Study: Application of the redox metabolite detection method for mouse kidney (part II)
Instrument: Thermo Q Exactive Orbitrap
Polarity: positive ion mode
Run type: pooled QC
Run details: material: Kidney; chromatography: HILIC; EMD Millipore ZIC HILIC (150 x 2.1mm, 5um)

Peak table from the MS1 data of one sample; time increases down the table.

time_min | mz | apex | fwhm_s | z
8.52 | 388.342 | 7.9e4 | 22 | -
8.52 | 277.180 | 7.2e4 | 15 | -
8.52 | 258.118 | 6.6e4 | 9 | -
8.52 | 234.982 | 6.3e4 | 7 | -
8.54 | 234.077 | 8.0e5 | 16 | -
8.54 | 370.172 | 4.1e5 | 13 | -
8.54 | 244.129 | 4.0e5 | 18 | -
8.54 | 185.590 | 2.9e5 | 13 | -
8.54 | 454.192 | 2.5e5 | 15 | -
8.54 | 202.069 | 2.0e5 | 15 | -
8.54 | 242.126 | 1.9e5 | 15 | -
8.54 | 279.047 | 1.8e5 | 18 | -
8.54 | 521.382 | 1.6e5 | 28 | 1
8.54 | 493.350 | 1.5e5 | 27 | -
8.54 | 275.135 | 1.4e5 | 19 | -
8.54 | 374.063 | 1.4e5 | 41 | -
8.54 | 243.074 | 1.4e5 | 10 | -
8.54 | 174.998 | 1.3e5 | 30 | -
8.54 | 156.987 | 1.2e5 | 19 | -
8.54 | 229.043 | 1.1e5 | 25 | -
8.54 | 537.356 | 9.7e4 | 15 | -
8.54 | 229.058 | 9.5e4 | 9 | -
8.54 | 196.133 | 9.5e4 | 28 | -
8.54 | 287.221 | 9.4e4 | 30 | -
8.54 | 383.191 | 7.0e4 | 9 | -
8.54 | 364.148 | 7.0e4 | 6 | -
8.56 | 299.135 | 5.2e5 | 15 | -
8.56 | 230.006 | 5.1e5 | 27 | -
8.56 | 230.990 | 4.8e5 | 16 | -
8.56 | 227.100 | 4.5e5 | 12 | -
8.56 | 248.016 | 3.6e5 | 21 | -
8.56 | 215.016 | 3.4e5 | 18 | -
8.56 | 250.051 | 2.4e5 | 34 | -
8.56 | 395.079 | 2.2e5 | 16 | -
8.56 | 203.066 | 1.8e5 | 18 | -
8.56 | 538.175 | 1.6e5 | 16 | -
8.56 | 239.114 | 1.6e5 | 15 | -
8.56 | 225.048 | 1.4e5 | 15 | -
8.56 | 509.324 | 7.7e4 | 13 | -
8.56 | 153.127 | 7.5e4 | 12 | -
8.56 | 111.092 | 7.1e4 | 19 | -
8.59 | 349.100 | 5.7e5 | 15 | 1
8.59 | 275.160 | 5.3e5 | 13 | -
8.59 | 310.113 | 4.2e5 | 16 | -
8.59 | 148.060 | 3.7e5 | 24 | -
8.59 | 213.084 | 3.4e5 | 13 | -
8.59 | 185.963 | 2.2e5 | 18 | -
8.59 | 394.096 | 1.9e5 | 15 | -
8.59 | 320.170 | 1.7e5 | 16 | -
8.59 | 236.998 | 1.6e5 | 27 | -
8.59 | 297.142 | 1.3e5 | 10 | -
8.59 | 342.167 | 9.4e4 | 22 | -
8.59 | 260.160 | 8.5e4 | 13 | -
8.61 | 187.108 | 7.5e5 | 13 | -
8.61 | 247.140 | 5.1e5 | 15 | 1
8.61 | 332.095 | 2.8e5 | 13 | -
8.61 | 177.069 | 2.5e5 | 15 | -
8.61 | 219.047 | 2.3e5 | 15 | -
8.61 | 323.000 | 1.9e5 | 16 | -
8.61 | 187.069 | 1.6e5 | 19 | -
8.61 | 221.025 | 1.0e5 | 7 | -
8.61 | 292.102 | 9.8e4 | 15 | -
8.61 | 130.123 | 9.2e4 | 25 | -
8.61 | 413.266 | 7.1e4 | 24 | -
8.64 | 219.097 | 7.2e5 | 19 | -
8.64 | 272.124 | 2.9e5 | 16 | -
8.64 | 306.030 | 2.4e5 | 18 | -
8.64 | 146.081 | 2.2e5 | 15 | -
8.64 | 463.147 | 1.8e5 | 16 | -
8.64 | 148.043 | 1.8e5 | 15 | -
8.64 | 385.004 | 1.4e5 | 13 | -
8.64 | 441.188 | 1.2e5 | 9 | -
8.64 | 412.106 | 1.2e5 | 12 | -
8.64 | 252.123 | 7.7e4 | 28 | -
8.66 | 178.059 | 8.0e5 | 15 | -
8.66 | 391.102 | 6.9e5 | 15 | 1
8.66 | 303.155 | 4.2e5 | 16 | -
8.66 | 302.071 | 3.7e5 | 19 | -
8.66 | 327.166 | 2.4e5 | 13 | -
8.66 | 342.127 | 2.2e5 | 12 | -
8.66 | 822.184 | 2.1e5 | 16 | -
8.66 | 407.076 | 2.1e5 | 13 | -
8.66 | 397.132 | 2.0e5 | 10 | -
8.66 | 301.074 | 1.2e5 | 9 | -
8.66 | 276.119 | 1.1e5 | 13 | -
8.66 | 358.980 | 1.1e5 | 33 | -
8.66 | 761.987 | 1.1e5 | 7 | -
8.66 | 290.171 | 1.0e5 | 9 | -
8.66 | 327.078 | 9.8e4 | 33 | -
8.66 | 173.092 | 9.3e4 | 12 | -
8.66 | 164.029 | 9.2e4 | 12 | -
8.69 | 125.076 | 7.0e5 | 16 | -
8.69 | 213.098 | 6.8e5 | 16 | -
8.69 | 74.060 | 6.1e5 | 15 | -
8.69 | 209.077 | 5.1e5 | 47 | -
8.69 | 156.083 | 4.1e5 | 9 | -
8.69 | 467.042 | 2.6e5 | 15 | -
8.69 | 390.106 | 2.2e5 | 12 | -
8.69 | 377.050 | 2.0e5 | 12 | -
8.69 | 889.149 | 1.8e5 | 10 | -
8.69 | 233.149 | 1.6e5 | 16 | -
8.69 | 193.082 | 1.4e5 | 16 | -
8.69 | 84.044 | 1.3e5 | 9 | -
8.69 | 128.071 | 1.2e5 | 18 | -
8.71 | 102.055 | 8.7e5 | 16 | -
8.71 | 307.026 | 8.7e5 | 19 | -
8.71 | 320.145 | 4.7e5 | 13 | -
8.71 | 371.043 | 3.9e5 | 13 | -
8.71 | 888.648 | 3.5e5 | 7 | -
8.71 | 176.092 | 3.3e5 | 10 | -
8.71 | 252.144 | 3.1e5 | 15 | -
8.71 | 338.182 | 2.8e5 | 15 | -
8.71 | 335.092 | 2.2e5 | 10 | -
8.71 | 658.151 | 2.1e5 | 10 | -
8.71 | 294.109 | 2.0e5 | 10 | -
8.71 | 325.143 | 1.9e5 | 50 | -
8.71 | 189.087 | 1.5e5 | 10 | -
8.71 | 213.048 | 1.5e5 | 18 | -
8.71 | 145.049 | 1.4e5 | 16 | -
8.71 | 495.075 | 1.2e5 | 15 | -
8.71 | 311.108 | 1.0e5 | 6 | -
8.71 | 234.134 | 1.0e5 | 24 | -
8.74 | 210.061 | 9.3e5 | 53 | -
8.74 | 157.074 | 8.0e5 | 12 | -
8.74 | 688.115 | 7.5e5 | 12 | 1
8.74 | 332.164 | 4.5e5 | 13 | -
8.74 | 290.135 | 4.4e5 | 12 | -
8.74 | 822.310 | 4.1e5 | 21 | 2
8.74 | 118.079 | 4.0e5 | 9 | -
8.74 | 354.202 | 3.6e5 | 10 | -
8.74 | 164.085 | 2.7e5 | 12 | -
8.74 | 326.132 | 2.5e5 | 6 | -
8.74 | 386.146 | 1.9e5 | 13 | -
8.74 | 250.086 | 1.6e5 | 39 | -
8.74 | 215.158 | 1.6e5 | 37 | -
8.74 | 82.053 | 1.3e5 | 10 | -
8.76 | 388.173 | 7.6e5 | 12 | -
8.76 | 333.570 | 6.5e5 | 9 | -
8.76 | 335.082 | 6.4e5 | 18 | -
8.76 | 98.984 | 2.9e5 | 6 | -
8.76 | 143.019 | 1.8e5 | 7 | -
8.76 | 318.025 | 1.8e5 | 9 | -
8.76 | 452.205 | 1.3e5 | 9 | -
8.79 | 180.087 | 8.5e5 | 24 | -
8.79 | 822.560 | 6.9e5 | 21 | -
8.79 | 252.078 | 6.9e5 | 9 | -
8.79 | 822.686 | 6.2e5 | 7 | -
8.79 | 731.276 | 5.4e5 | 13 | -
8.79 | 940.211 | 4.1e5 | 9 | -
8.79 | 102.128 | 3.9e5 | 30 | -
8.79 | 940.067 | 3.1e5 | 10 | -
8.79 | 572.233 | 3.0e5 | 7 | -
8.79 | 425.239 | 2.1e5 | 12 | -
8.79 | 123.055 | 2.0e5 | 9 | -
8.81 | 612.171 | 7.4e5 | 6 | -
8.81 | 253.023 | 4.3e5 | 10 | -
8.81 | 194.085 | 2.7e5 | 27 | -
8.81 | 374.149 | 2.7e5 | 6 | -
8.81 | 97.991 | 2.6e5 | 50 | -
8.84 | 445.163 | 4.9e5 | 9 | -
8.84 | 367.066 | 3.8e5 | 9 | -
8.86 | 361.165 | 8.0e5 | 13 | -
8.88 | 822.434 | 5.7e5 | 10 | -
8.91 | 258.071 | 8.9e5 | 6 | -
8.91 | 115.050 | 8.2e5 | 15 | -
8.91 | 523.199 | 6.5e5 | 9 | -
8.91 | 72.056 | 4.4e5 | 15 | -
8.91 | 86.060 | 3.8e5 | 15 | -
8.93 | 258.063 | 9.3e5 | 9 | -
8.93 | 71.072 | 5.3e5 | 9 | -
8.96 | 136.061 | 9.0e5 | 7 | -
8.98 | 186.106 | 9.0e5 | 22 | -
8.98 | 127.020 | 8.0e5 | 25 | -
8.98 | 405.106 | 5.6e5 | 15 | -
8.98 | 139.123 | 5.6e5 | 26 | -
9.00 | 166.062 | 5.8e5 | 20 | -
9.00 | 91.769 | 3.8e5 | 22 | -
9.03 | 479.140 | 7.3e5 | 9 | -
9.03 | 132.118 | 6.2e5 | 25 | -
9.08 | 633.154 | 6.6e5 | 12 | -
9.12 | 443.131 | 7.5e5 | 16 | -
9.12 | 426.048 | 7.5e5 | 10 | -
9.12 | 126.060 | 4.7e5 | 9 | -
9.15 | 97.028 | 7.3e5 | 12 | -
9.15 | 149.080 | 5.4e5 | 6 | -
9.17 | 523.048 | 7.7e5 | 16 | -
9.17 | 273.018 | 4.1e5 | 10 | -
9.20 | 773.077 | 8.8e5 | 13 | -
9.20 | 147.069 | 8.7e5 | 7 | -
9.20 | 235.042 | 4.8e5 | 12 | -
9.20 | 131.047 | 3.6e5 | 13 | -
9.22 | 345.078 | 7.9e5 | 13 | -
9.22 | 645.099 | 4.1e5 | 7 | -
9.22 | 147.124 | 3.5e5 | 10 | -
9.22 | 775.074 | 3.3e5 | 9 | -
9.22 | 449.051 | 2.8e5 | 7 | -
9.22 | 73.900 | 2.2e5 | 13 | -
9.22 | 130.010 | 2.0e5 | 13 | -
9.25 | 914.146 | 8.5e5 | 10 | 1
9.25 | 520.084 | 6.9e5 | 12 | -
